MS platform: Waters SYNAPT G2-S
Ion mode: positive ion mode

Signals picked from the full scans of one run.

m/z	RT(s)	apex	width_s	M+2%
573.2735	315	2.1e3	38	-
577.2921	315	2.1e3	102	-
632.2892	315	2.0e3	38	-
646.2853	315	1.9e3	46	-
582.2994	315	1.9e3	26	-
438.2312	315	1.5e3	33	-
720.3368	318	3.1e3	14	-
540.2660	318	1.4e3	38	-
446.2335	318	1.4e3	17	-
213.1231	318	1.2e3	94	-
462.2362	318	1.1e3	46	-
129.1025	323	2.6e3	174	-
571.3074	323	2.4e3	33	-
500.2632	323	2.0e3	51	-
839.2776	323	2.0e3	77	-
465.2429	323	2.0e3	33	-
517.2582	323	1.9e3	52	-
554.2938	323	1.8e3	76	-
467.2711	323	1.7e3	25	-
461.2322	323	1.5e3	30	-
662.3219	323	1.1e3	33	-
726.3188	323	1.1e3	51	-
528.7663	327	4.3e3	17	-
480.2365	327	3.2e3	30	-
494.2549	327	3.1e3	46	-
381.2103	327	2.8e3	21	-
112.9561	327	2.5e3	369	-
456.2329	327	2.2e3	25	-
601.3321	327	2.1e3	33	-
722.8535	327	2.0e3	17	-
604.2832	327	1.9e3	25	-
620.3121	327	1.6e3	35	-
599.6132	327	1.6e3	47	-
563.2866	327	1.4e3	56	-
648.3036	327	1.3e3	25	-
768.3772	327	1.3e3	30	-
659.2953	327	1.1e3	33	-
590.3115	331	5.5e3	37	-
474.7504	331	5.0e3	33	-
708.3494	331	4.5e3	21	-
487.2539	331	4.3e3	25	-
723.3635	331	3.9e3	16	-
694.3471	331	3.3e3	21	-
463.2326	331	3.2e3	42	-
582.3058	331	2.3e3	42	-
754.3076	331	2.0e3	47	-
550.2905	331	1.9e3	72	-
613.2946	331	1.6e3	39	-
583.2757	331	1.4e3	30	-
458.2547	331	1.3e3	26	-
608.9505	331	1.3e3	21	-
167.9172	331	1.2e3	211	-
590.2988	336	6.5e3	21	-
640.3283	336	4.5e3	17	-
590.0493	336	3.0e3	16	-
411.7434	336	1.9e3	17	-
609.2972	336	1.7e3	65	-
608.3022	336	1.6e3	39	-
405.2218	336	1.6e3	42	-
551.2895	336	1.5e3	30	-
564.7786	336	1.4e3	46	-
510.2654	336	1.4e3	63	-
617.3059	336	1.1e3	42	-
208.9431	336	9.6e2	89	-
541.2637	339	7.8e3	17	-
511.7665	339	6.8e3	25	-
468.2799	339	3.9e3	22	-
603.8485	339	3.0e3	51	-
682.3531	339	2.3e3	30	-
604.0547	339	2.1e3	47	-
641.3224	339	2.0e3	56	-
663.3364	339	1.8e3	35	-
575.2648	339	1.8e3	56	-
662.3402	339	1.8e3	33	-
533.2797	339	1.6e3	44	-
577.2663	339	1.4e3	26	-
633.2899	339	1.3e3	44	-
579.2819	339	1.3e3	42	-
613.1569	339	1.1e3	47	-
214.9172	339	9.4e2	17	-
540.2774	344	5.8e3	26	-
588.2767	344	2.1e3	30	-
552.2737	344	1.9e3	39	-
556.2846	344	1.4e3	26	-
512.2451	344	1.4e3	33	-
678.3353	344	1.3e3	39	-
520.2810	348	7.4e3	12	-
603.6476	348	5.2e3	51	-
603.2496	348	4.7e3	51	-
570.2979	348	4.0e3	56	-
379.1920	348	1.7e3	47	-
527.9220	348	1.3e3	30	-
611.2972	348	1.0e3	26	-
561.2823	353	7.4e3	12	-
572.2712	353	4.5e3	21	-
583.2662	353	3.8e3	21	-
602.3265	353	3.7e3	21	-
575.2950	353	3.6e3	21	-
658.0152	353	3.3e3	33	-
428.0350	353	2.8e3	73	-
839.3950	353	2.7e3	116	-
651.3226	353	2.2e3	47	-
839.5274	353	1.8e3	68	-
565.2636	353	1.6e3	25	-
644.3196	353	1.6e3	42	-
508.6052	353	1.5e3	42	-
308.0865	353	1.4e3	26	-
586.3201	353	1.4e3	17	-
603.2949	353	1.3e3	39	-
732.3368	353	1.2e3	38	-
714.3327	353	1.1e3	38	-
673.3090	353	1.0e3	47	-
839.0731	357	5.0e3	25	-
603.4491	357	5.0e3	51	-
560.2576	357	4.5e3	17	-
497.1131	357	3.6e3	63	-
477.0466	357	2.5e3	21	-
689.3471	357	2.1e3	46	-
512.2717	357	1.9e3	51	-
647.3224	357	1.5e3	39	-
639.3217	357	1.1e3	44	-
654.3364	361	7.6e3	25	-
307.0788	361	6.5e3	56	-
830.1244	361	5.0e3	25	-
824.1050	361	4.6e3	21	-
594.2521	361	4.3e3	30	-
517.2652	361	2.6e3	35	-
515.2750	361	2.3e3	77	-
420.0405	361	2.2e3	21	-
471.2227	361	2.2e3	35	-
412.5566	361	2.1e3	21	-
413.2637	361	1.7e3	225	-
137.9878	361	1.5e3	220	-
595.2940	361	1.5e3	30	-
475.2533	361	1.4e3	25	-
516.0873	361	1.2e3	35	-
508.1031	366	2.7e3	73	-
510.2740	366	2.5e3	46	-
686.0095	366	2.1e3	39	-
528.2551	366	2.0e3	47	-
615.3055	366	1.9e3	51	-
723.3536	366	1.6e3	89	-
593.3089	366	1.6e3	51	-
546.2712	366	1.4e3	44	-
627.3141	366	1.2e3	44	-
582.2974	369	3.6e3	30	-
551.2687	369	3.0e3	77	-
601.3059	369	2.9e3	51	-
501.2514	369	2.5e3	47	-
512.7681	369	2.1e3	51	-
667.3184	369	2.0e3	73	-
650.3405	369	1.9e3	39	-
549.2832	369	1.8e3	26	-
516.2392	369	1.6e3	33	-
617.3059	369	1.4e3	42	-
139.9881	369	1.1e3	26	-
653.3213	374	3.7e3	17	-
692.3375	374	2.8e3	51	-
844.5267	374	2.5e3	51	-
589.2917	374	1.9e3	30	-
537.2737	374	1.4e3	42	-
590.2960	378	4.9e3	25	-
573.3110	378	3.3e3	22	-
591.2718	378	2.6e3	30	-
550.2831	378	2.2e3	39	-
844.6541	378	2.1e3	44	-
565.2898	378	2.0e3	77	-
588.2878	378	2.0e3	30	-
524.2734	378	1.7e3	67	-
492.2411	378	1.6e3	33	-
682.3385	378	1.6e3	33	-
263.1385	378	1.6e3	47	-
675.3111	378	1.3e3	38	-
483.2504	383	1.9e3	77	-
680.3443	383	1.9e3	25	-
670.3135	383	1.8e3	30	-
629.8034	383	1.7e3	16	-
737.3376	383	1.5e3	26	-
268.9099	383	1.4e3	110	-
303.1081	387	3.9e3	52	-
587.2930	387	2.5e3	30	-
592.3048	387	2.2e3	73	-
572.2886	387	2.1e3	37	-
602.3058	387	1.8e3	56	-
774.3692	387	1.7e3	60	-
522.2601	387	1.7e3	105	-
625.3116	387	1.7e3	46	-
543.2736	387	1.6e3	25	-
548.2859	387	1.6e3	65	-
586.2883	387	1.6e3	72	-
616.3040	387	1.6e3	42	-
770.3637	387	1.5e3	42	-
626.3259	387	1.4e3	51	-
485.2564	387	1.3e3	47	-
673.3286	387	1.3e3	25	-
215.1250	390	5.9e3	25	-
632.3084	390	3.8e3	35	-
844.4038	390	3.5e3	81	-
562.2971	390	2.8e3	72	-
782.0482	390	2.4e3	26	-
768.3887	390	2.0e3	34	-
745.3557	390	1.9e3	30	-
509.2667	390	1.8e3	21	-
847.4098	390	1.6e3	34	-
646.3427	390	1.2e3	21	-
710.3448	395	2.9e3	35	-
760.0598	395	2.7e3	21	-
531.2745	395	2.6e3	44	-
654.3223	395	2.3e3	55	-
631.2997	395	2.1e3	26	-
601.2951	395	2.0e3	39	-
580.2887	395	2.0e3	51	-
702.3165	395	1.8e3	22	-
668.3296	395	1.6e3	30	-
680.3191	395	1.5e3	35	-
787.3789	395	1.4e3	44	-
573.3120	399	4.7e3	25	-
788.8797	399	3.1e3	30	-
744.3642	399	2.2e3	47	-
639.3402	399	2.1e3	34	-
576.3036	399	2.1e3	25	-
659.3264	399	2.1e3	34	-
805.3904	399	2.0e3	55	-
617.3221	399	1.8e3	42	-
675.3381	399	1.7e3	42	-
803.3709	399	1.6e3	37	-
405.2214	399	1.3e3	21	-
279.0925	404	7.5e3	518	-
527.7573	404	6.9e3	25	-
516.7643	404	4.1e3	21	-
581.2830	404	3.5e3	68	-
672.3362	404	2.5e3	68	-
504.2734	404	2.4e3	30	-
308.0887	404	1.8e3	26	-
646.2706	404	1.7e3	47	-
652.3341	404	1.6e3	35	-
699.3363	404	1.4e3	21	-
195.9119	404	1.4e3	241	-
631.8049	408	2.9e3	34	-
649.3179	408	2.6e3	52	-
632.3176	408	2.5e3	77	-
848.4001	408	2.3e3	47	-
810.1436	408	1.8e3	21	-
810.3800	408	1.5e3	16	-
147.0763	413	7.4e3	16	-
572.7809	413	7.3e3	17	-
458.6270	413	6.4e3	26	-
130.0501	413	5.7e3	16	-
458.4280	413	4.8e3	26	-
653.2809	413	4.8e3	34	-
829.0762	413	4.7e3	39	-
620.3070	413	4.1e3	68	-
763.3723	413	3.8e3	34	-
540.2722	413	3.8e3	56	-
783.3708	413	2.9e3	42	-
692.3226	413	2.2e3	35	-
634.3138	413	2.1e3	47	-
771.3590	413	2.1e3	34	-
627.3137	413	2.0e3	25	-
701.8212	413	1.9e3	39	-
697.3287	413	1.7e3	51	-
620.2929	413	1.5e3	30	-
388.2524	416	6.6e3	17	-
630.5214	416	6.1e3	17	-
788.1562	416	4.8e3	25	-
301.0741	416	2.0e3	250	-
681.3299	416	2.0e3	42	-
836.3851	416	1.6e3	26	-
533.2745	420	7.0e3	35	-
631.1231	420	5.4e3	17	-
712.3568	420	5.1e3	51	-
587.3091	420	4.1e3	26	-
616.3201	420	3.1e3	42	-
783.3826	420	2.7e3	35	-
544.2780	420	2.4e3	39	-
554.2923	420	2.2e3	39	-
513.2695	420	2.1e3	30	-
565.2738	420	2.0e3	52	-
749.3676	420	2.0e3	81	-
818.3864	420	1.8e3	68	-
575.2857	420	1.6e3	47	-
826.3964	420	1.3e3	35	-
681.3435	425	5.2e3	35	-
532.2769	425	2.5e3	60	-
712.3310	425	2.5e3	47	-
558.3082	425	2.2e3	21	-
669.3216	425	2.2e3	73	-
653.3269	425	2.1e3	25	-
525.2813	425	1.9e3	34	-
635.3159	425	1.8e3	65	-
808.3833	425	1.7e3	39	-
713.3257	425	1.7e3	21	-
677.3387	425	1.7e3	34	-
663.3364	429	4.6e3	35	-
563.2876	429	3.5e3	67	-
792.3755	429	3.3e3	35	-
461.2524	429	3.0e3	21	-
645.3352	429	2.1e3	39	-
537.2765	429	2.0e3	30	-
640.3292	429	2.0e3	30	-
837.4082	429	2.0e3	51	-
634.3302	429	1.9e3	30	-
770.3547	429	1.9e3	23	-
664.3289	429	1.9e3	39	-
758.3848	429	1.7e3	23	-
662.3221	429	1.7e3	102	-
709.3727	434	5.0e3	17	-
519.2705	434	4.9e3	30	-
667.3109	434	3.3e3	39	-
697.3483	434	2.9e3	17	-
620.3181	434	2.9e3	63	-
776.3602	434	2.6e3	34	-
763.3883	434	2.5e3	25	-
304.1989	434	2.3e3	17	-
648.3178	434	2.1e3	44	-
741.3436	434	1.7e3	37	-
793.3763	438	7.5e3	30	-
793.1756	438	6.6e3	25	-
517.7631	438	4.5e3	34	-
755.3637	438	4.5e3	25	-
791.3607	438	4.2e3	26	-
190.9330	438	4.2e3	369	-
716.3642	438	4.1e3	69	-
541.2840	438	3.1e3	39	-
659.3193	438	2.9e3	17	-
133.0611	438	2.3e3	81	-
597.2830	438	2.3e3	98	-
766.3663	438	2.2e3	42	-
793.7785	438	2.1e3	42	-
721.3518	438	2.0e3	34	-
516.2765	438	1.8e3	39	-
719.3414	438	1.8e3	56	-
792.9759	443	5.6e3	25	-
793.5783	443	4.8e3	16	-
718.3579	443	3.0e3	39	-
561.2793	443	2.1e3	60	-
629.8204	446	7.2e3	21	-
574.2902	446	6.8e3	25	-
509.2620	446	4.4e3	25	-
783.8490	446	3.5e3	60	-
635.3013	446	3.0e3	21	-
676.3262	446	2.4e3	37	-
750.3697	446	2.0e3	37	-
606.3182	450	7.3e3	37	-
555.2881	450	4.1e3	21	-
841.3940	450	3.9e3	26	-
736.3545	450	3.1e3	60	-
693.3581	450	3.0e3	65	-
707.5024	455	7.4e3	30	-
676.6337	455	7.1e3	30	-
707.7878	455	6.9e3	30	-
617.3131	455	5.2e3	39	-
719.3568	455	4.7e3	46	-
819.4074	455	4.6e3	26	-
585.3016	455	4.5e3	26	-
774.3925	455	4.2e3	18	-
645.3163	455	4.0e3	39	-
552.2891	455	3.7e3	21	-
704.3559	455	3.5e3	64	-
834.4058	455	3.4e3	30	-
715.3445	455	3.4e3	46	-
690.3496	455	3.4e3	39	-
701.3498	455	3.1e3	128	-
630.3068	455	3.0e3	34	-
691.3385	455	2.7e3	37	-
609.3146	455	2.6e3	21	-
694.3487	459	5.6e3	26	-
682.3534	459	4.8e3	46	-
801.3850	459	4.6e3	26	-
705.6459	459	3.8e3	25	-
697.6401	459	3.5e3	18	-
725.3584	459	3.3e3	51	-
784.3485	459	3.2e3	69	-
804.3842	459	3.1e3	77	-
638.3227	459	2.6e3	53	-
582.3041	459	2.6e3	60	-
611.3039	459	2.5e3	48	-
497.2507	459	2.4e3	47	-
702.0683	464	6.4e3	18	-
733.3663	464	6.0e3	30	-
702.6423	464	5.5e3	30	-
779.8826	464	5.5e3	23	-
807.3839	464	5.4e3	35	-
685.3492	464	3.6e3	34	-
757.3817	464	3.4e3	30	-
626.3165	464	3.2e3	111	-
798.9027	464	3.2e3	35	-
595.2940	464	2.9e3	35	-
614.3078	464	2.9e3	26	-
598.3010	464	2.9e3	43	-
705.3632	464	2.9e3	69	-
539.2858	464	2.6e3	48	-
649.3296	464	2.6e3	48	-
648.3307	464	2.0e3	42	-
680.7612	468	8.0e3	25	-
723.3637	468	7.0e3	43	-
754.3891	468	6.8e3	16	-
703.3496	468	5.8e3	21	-
547.2878	468	5.2e3	34	-
754.2230	468	5.2e3	16	-
